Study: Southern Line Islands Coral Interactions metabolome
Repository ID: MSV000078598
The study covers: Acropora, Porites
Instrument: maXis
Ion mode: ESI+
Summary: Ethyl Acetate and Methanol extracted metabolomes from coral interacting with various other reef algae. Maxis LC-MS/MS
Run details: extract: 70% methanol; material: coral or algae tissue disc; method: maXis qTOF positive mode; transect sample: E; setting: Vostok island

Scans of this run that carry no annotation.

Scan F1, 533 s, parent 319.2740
**Major (>20%)** 105.0708; 109.0960; 118.0757; 131.0888; 137.1306; 145.0954; 147.0945; 147.1152; 163.1148; 297.8254

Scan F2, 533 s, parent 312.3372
**Major (>20%)** 121.1033; 123.0407; 128.1056; 159.1105; 198.9983; 203.1754; 227.1352; 271.1276; 310.1722; 310.3144

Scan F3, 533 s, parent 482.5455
**Major (>20%)** 193.0821; 226.2480; 230.2535; 254.2832; 275.0812; 302.8546; 430.2285; 441.3136; 464.5222; 465.5471

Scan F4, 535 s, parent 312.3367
**Major (>20%)** 88.0805; 123.1176; 159.1176; 185.9631; 187.1103; 199.1156; 201.0780; 245.1150; 271.2743; 310.3043

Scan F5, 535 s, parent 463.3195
**Major (>20%)** 109.0998; 138.1319; 195.0918; 281.1046; 335.1758; 401.2953; 405.2082; 421.3111; 461.2634; 461.3569

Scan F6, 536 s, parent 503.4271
**Major (>20%)** 181.1658; 193.0831; 307.1604; 415.3739; 431.3302; 470.3105; 483.3752; 485.3916; 500.3983; 501.2569

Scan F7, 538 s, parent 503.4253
**Major (>20%)** 123.1153; 125.1354; 391.2159; 417.3616; 444.3151; 447.2868; 457.3055; 458.3574; 501.3488; 501.3920

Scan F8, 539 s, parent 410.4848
**Major (>20%)** 111.0806; 121.1052; 123.1199; 140.9568; 189.0211; 282.1368; 301.1866; 355.2920; 355.3333; 408.2551

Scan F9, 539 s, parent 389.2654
**Major (>20%)** 105.0653; 107.0865; 136.0416; 181.0829; 183.0892; 185.1119; 221.1454; 223.0913; 276.1479; 329.1805

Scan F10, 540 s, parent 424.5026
**Major (>20%)** 109.1017; 113.0711; 121.0988; 125.1291; 165.1648; 214.2518; 255.1227; 271.1143; 380.4191; 419.4064

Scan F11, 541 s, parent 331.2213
**Major (>20%)** 143.0407; 167.0451; 171.1161; 172.9723; 207.0549; 229.1131; 247.1171; 287.1542; 291.1546; 329.1983

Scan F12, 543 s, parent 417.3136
**Major (>20%)** 109.1001; 133.0980; 151.1166; 171.1759; 239.1321; 287.1305; 297.1615; 343.1857; 371.2204; 415.3112

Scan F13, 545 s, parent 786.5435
**Major (>20%)** 157.1050; 157.1185; 181.1071; 199.1158; 226.9385; 257.1808; 259.1653; 305.2347; 407.3107; 784.1683

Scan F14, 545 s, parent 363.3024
**Major (>20%)** 121.0986; 123.0778; 179.1418
**Moderate (5-20%)** 123.0978; 145.0663; 147.1135; 180.1521; 272.2260; 331.2703; 341.2229

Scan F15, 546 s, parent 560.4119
**Major (>20%)** 197.0792; 431.3502; 448.2543; 471.4024; 523.3143; 557.4039; 557.4561; 557.4915; 558.3989; 558.4694

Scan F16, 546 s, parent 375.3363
**Major (>20%)** 115.0773; 141.0901; 152.0718; 165.0874; 185.1142; 261.1487; 272.1662; 289.2513; 315.1541; 318.1682

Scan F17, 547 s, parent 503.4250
**Major (>20%)** 209.1143; 236.1521; 292.1609; 409.2766; 415.3917; 485.3930; 486.4087; 501.3576; 501.3665; 501.3904

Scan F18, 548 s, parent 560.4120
**Major (>20%)** 155.1133; 197.0810; 236.1236; 254.1379; 388.2357; 448.2649; 474.3923; 503.3311; 557.4291; 558.3777

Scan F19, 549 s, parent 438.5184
**Major (>20%)** 191.1755; 193.0841; 195.0588; 207.1321; 209.0788; 214.2512; 233.1161; 233.1526; 329.2444; 419.4429

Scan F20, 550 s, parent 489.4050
**Major (>20%)** 123.0431; 135.1176; 306.1347; 361.1949; 362.1916; 375.3383; 417.2534; 417.2961; 486.5051; 487.3793

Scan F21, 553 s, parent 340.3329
**Major (>20%)** 144.1331; 145.0666; 184.8552; 201.1632; 203.0222; 213.1683; 240.1182; 256.2678; 271.2750; 298.3062

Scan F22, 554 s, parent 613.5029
**Major (>20%)** 97.1026; 139.0790; 152.1388; 226.9537; 247.2048; 335.2519; 481.3613; 515.4141; 595.4758; 611.9451

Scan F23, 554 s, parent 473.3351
**Major (>20%)** 305.1276; 361.1918
**Moderate (5-20%)** 153.0548; 249.0693; 287.1477; 306.1287; 362.1933; 363.1921; 365.1965; 417.2516

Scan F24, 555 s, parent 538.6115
**Major (>20%)** 495.3010; 496.3038
**Moderate (5-20%)** 497.3026; 536.6066
**Minor (<5%)** 499.3018; 536.3400

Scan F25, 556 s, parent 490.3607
**Major (>20%)** 305.1287; 361.1907; 362.1944; 417.2518
**Moderate (5-20%)** 166.1178; 371.2627; 418.2623; 487.3712; 487.4041; 488.3787

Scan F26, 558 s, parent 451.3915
**Major (>20%)** 109.1035; 112.1288; 114.0894; 232.8788; 234.1136; 295.1548; 448.2899; 449.2894; 449.3624; 449.3777

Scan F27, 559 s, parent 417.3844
**Major (>20%)** 165.0875; 207.1285; 249.1706; 253.1030; 275.0899; 287.1160; 357.2109; 359.2452; 415.2615; 415.3530

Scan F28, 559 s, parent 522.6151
**Major (>20%)** 131.0139; 180.0742; 185.1119; 211.0513; 317.1360; 335.1571; 448.3766; 452.3767; 465.5308; 481.2607

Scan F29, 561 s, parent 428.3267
**Major (>20%)** 109.0985; 110.1040; 158.9612; 202.0355; 226.9467; 342.1600; 426.3995
**Moderate (5-20%)** 111.0814; 285.0723; 325.2077

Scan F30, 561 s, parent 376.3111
**Major (>20%)** 123.1198; 149.0559; 159.1151; 206.1218; 241.1365; 249.1891; 277.1741; 319.2297; 322.2362; 357.3169
